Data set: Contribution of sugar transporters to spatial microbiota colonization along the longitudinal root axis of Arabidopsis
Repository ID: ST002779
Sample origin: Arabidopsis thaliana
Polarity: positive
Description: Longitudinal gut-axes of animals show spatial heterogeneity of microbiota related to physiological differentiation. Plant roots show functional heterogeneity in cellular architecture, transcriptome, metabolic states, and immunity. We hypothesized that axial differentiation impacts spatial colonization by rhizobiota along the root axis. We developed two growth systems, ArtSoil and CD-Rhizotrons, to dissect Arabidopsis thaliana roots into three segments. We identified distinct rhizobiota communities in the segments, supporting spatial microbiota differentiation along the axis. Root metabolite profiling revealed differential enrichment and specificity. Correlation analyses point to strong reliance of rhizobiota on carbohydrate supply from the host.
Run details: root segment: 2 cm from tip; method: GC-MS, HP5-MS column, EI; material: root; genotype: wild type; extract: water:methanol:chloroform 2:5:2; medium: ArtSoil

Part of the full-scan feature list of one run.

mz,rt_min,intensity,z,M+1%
77.020,5.23,1.9e5,-,-
184.034,5.23,1.2e5,1,11
134.039,5.23,9.2e4,1,9
214.044,5.23,4.9e4,1,12
146.077,5.26,4.1e4,-,-
73.045,5.26,6.7e5,-,-
200.066,5.26,4.3e5,1,12
68.993,5.26,8.3e4,-,-
89.039,5.26,6.8e4,1,10
74.045,5.26,6.2e4,-,-
108.023,5.26,5.6e4,1,5
80.031,5.26,4.9e4,-,-
88.055,5.26,4.2e4,-,-
199.046,5.26,3.6e4,-,-
76.024,5.26,3.0e4,-,-
86.039,5.26,2.4e4,-,-
75.024,5.26,3.9e5,-,-
148.063,5.28,2.8e4,-,-
281.044,5.29,6.0e5,1,27
265.013,5.29,9.8e4,-,-
248.981,5.29,5.3e4,-,-
207.028,5.29,3.5e4,1,21
133.013,5.29,3.3e4,-,-
191.001,5.29,3.2e4,-,-
192.980,5.29,2.9e4,-,-
266.013,5.29,2.6e4,-,-
221.078,5.30,2.6e5,1,21
79.039,5.30,1.4e5,1,7
263.104,5.30,4.5e4,1,24
160.038,5.31,2.4e4,1,11
113.050,5.46,3.4e5,1,9
128.073,5.46,2.8e4,-,-
281.042,5.52,3.6e4,1,27
73.045,5.56,4.6e5,-,-
89.036,5.56,1.2e5,1,8
104.050,5.56,9.1e4,1,9
74.043,5.56,7.4e4,-,-
119.073,5.56,4.2e4,1,10
102.034,5.74,3.1e4,1,12
152.048,5.83,2.0e5,1,13
166.063,5.83,3.3e4,-,-
78.024,5.83,3.1e4,-,-
207.026,5.85,2.8e5,1,19
295.093,5.85,7.3e4,1,33
207.027,6.06,6.6e5,-,-
295.095,6.06,1.7e5,1,30
208.027,6.06,1.4e5,-,-
209.022,6.06,8.9e4,-,-
190.996,6.06,3.8e4,-,-
225.036,6.06,3.4e4,1,22
73.045,6.06,3.7e5,1,8
107.015,6.06,6.4e4,1,5
77.020,6.07,1.8e5,-,-
130.065,6.07,1.2e5,-,-
134.039,6.07,1.1e5,1,11
199.057,6.07,7.7e4,1,12
184.035,6.07,6.3e4,1,11
110.018,6.07,3.2e4,1,4
147.062,6.10,6.1e5,1,15
73.045,6.10,5.6e5,1,8
117.069,6.10,2.8e5,1,10
191.085,6.10,1.0e5,-,-
190.078,6.10,8.9e4,-,-
149.050,6.10,8.1e4,-,-
66.019,6.10,4.0e4,-,-
131.031,6.10,2.8e4,1,15
133.035,6.10,2.7e4,-,-
219.080,6.10,2.4e4,1,18
131.084,6.13,1.4e5,1,11
184.034,6.13,5.2e4,1,12
110.018,6.13,4.5e4,1,4
200.065,6.13,3.9e4,1,11
115.054,6.13,2.5e4,1,13
173.095,6.19,3.7e4,1,14
72.079,6.39,4.4e4,-,-
244.036,6.56,2.8e4,1,16
116.086,6.57,1.0e5,1,11
102.070,6.75,2.8e4,-,-
281.042,6.80,4.8e4,1,29
147.063,7.01,5.1e6,1,17
73.046,7.01,3.5e6,-,-
133.047,7.01,1.7e6,-,-
220.077,7.01,9.8e5,1,18
235.100,7.01,8.6e5,1,19
149.051,7.01,8.4e5,-,-
75.027,7.01,5.3e5,-,-
205.090,7.01,4.7e5,1,18
100.019,7.01,4.2e5,1,9
131.031,7.01,4.2e5,-,-
190.067,7.01,4.0e5,1,17
146.077,7.01,4.0e5,-,-
160.021,7.01,4.0e5,1,14
86.040,7.01,3.9e5,1,8
74.046,7.01,3.6e5,-,-
89.039,7.01,3.0e5,1,9
134.047,7.01,2.6e5,-,-
72.036,7.01,2.2e5,-,-
162.084,7.01,2.1e5,-,-
71.988,7.01,1.9e5,-,-
132.029,7.01,1.7e5,-,-
